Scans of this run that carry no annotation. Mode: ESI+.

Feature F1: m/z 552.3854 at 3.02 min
[(70.0678 56) / (183.1522 156) / (211.1481 479) / (212.1475 72) / (229.1554 1000) / (230.1595 191) / (244.1372 61) / (245.1317 42) / (285.1467 44) / (320.1384 42) / (324.2250 93) / (366.2339 47) / (421.2883 60) / (440.2115 42)]

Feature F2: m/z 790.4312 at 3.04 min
[(70.0657 62) / (127.0945 43) / (136.0818 76) / (155.0845 93) / (183.1521 49) / (217.1371 109) / (229.1583 572) / (230.1594 119) / (233.1332 149) / (245.1344 53) / (252.1392 52) / (261.1252 249) / (286.1826 357) / (383.2299 1000) / (384.2358 130) / (408.1921 83) / (530.2950 136) / (562.2635 44) / (790.4218 181)]

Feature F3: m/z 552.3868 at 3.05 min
[(70.0653 84) / (86.0956 94) / (183.1518 289) / (211.1470 396) / (212.1503 51) / (229.1575 1000) / (230.1606 70) / (324.2303 119)]

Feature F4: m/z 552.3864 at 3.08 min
[(183.1517 210) / (211.1468 383) / (229.1580 1000) / (230.1582 147) / (306.2188 43) / (342.2333 62)]

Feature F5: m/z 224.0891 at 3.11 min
[(152.0509 85) / (153.0503 64) / (179.0625 1000) / (180.0658 279) / (181.0774 159) / (196.0889 51) / (197.0750 66) / (198.0775 41) / (207.0584 466) / (208.0597 64)]

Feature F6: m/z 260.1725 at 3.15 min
[(121.0842 66) / (130.0681 73) / (144.0319 59) / (146.0603 98) / (147.0674 161) / (148.0681 68) / (158.0597 148) / (159.0701 848) / (160.0749 136) / (162.0526 123) / (163.0619 84) / (172.0797 239) / (172.9618 61) / (173.0875 157) / (175.0638 1000) / (176.0709 86) / (181.0703 70) / (183.0723 61) / (184.0827 80) / (186.0928 427) / (187.0957 61) / (188.0711 123) / (190.0805 66) / (200.1137 89) / (201.1063 48) / (212.0993 82) / (214.1346 95) / (242.1582 191) / (258.1457 127)]

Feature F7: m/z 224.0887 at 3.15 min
[(77.0441 43) / (129.0451 53) / (151.0379 55) / (152.0502 186) / (153.0496 196) / (170.0628 50) / (172.0493 41) / (178.1300 60) / (179.0617 1000) / (180.0706 170) / (207.0590 494) / (208.0621 96)]

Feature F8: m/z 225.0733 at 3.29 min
[(120.0481 60) / (128.0548 118) / (130.0677 41) / (152.0507 190) / (177.0508 52) / (178.0360 46) / (179.0612 1000) / (180.0645 315) / (181.0594 70) / (182.0856 60) / (197.0678 50) / (207.0559 468) / (209.0097 41)]

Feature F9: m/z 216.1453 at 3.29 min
[(92.0558 131) / (116.9743 61) / (117.0571 99) / (120.0481 99) / (130.0711 93) / (131.0798 131) / (146.0581 96) / (158.0607 119) / (159.0707 1000) / (160.0733 170) / (161.0687 61) / (182.0556 96) / (188.0643 93)]

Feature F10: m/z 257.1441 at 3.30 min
[(91.0617 173) / (146.0633 480) / (147.0698 387) / (154.0684 173) / (158.0561 307) / (159.0694 1000) / (160.0833 173) / (162.0574 227) / (173.0787 320) / (174.0612 133) / (175.0640 600) / (183.0668 260) / (184.0822 193) / (185.0868 127) / (186.0857 153) / (188.0702 360) / (194.9618 173) / (198.0938 260) / (200.0857 173) / (202.1104 167) / (207.0423 153) / (212.1080 193) / (214.0899 187)]

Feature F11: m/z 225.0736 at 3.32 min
[(129.0519 95) / (152.0498 356) / (158.0573 56) / (159.0766 81) / (177.0166 54) / (178.0435 54) / (179.0596 1000) / (180.0631 256) / (197.0888 100) / (198.0710 68) / (207.0587 546) / (210.0058 66) / (223.0126 73)]

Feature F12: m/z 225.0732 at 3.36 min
[(119.0861 42) / (125.0431 49) / (152.0526 67) / (170.0627 85) / (178.0378 70) / (179.0605 1000) / (180.0649 252) / (197.0706 69) / (198.0618 52) / (207.0562 361) / (208.0591 50)]

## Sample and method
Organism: Pseudomonas aeruginosa
Instrument: microTOF LC
Extract: ethyl acetate/methanol
Strain: PA14
Genotype: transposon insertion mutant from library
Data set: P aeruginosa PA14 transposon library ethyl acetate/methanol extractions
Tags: proteomics
Accession: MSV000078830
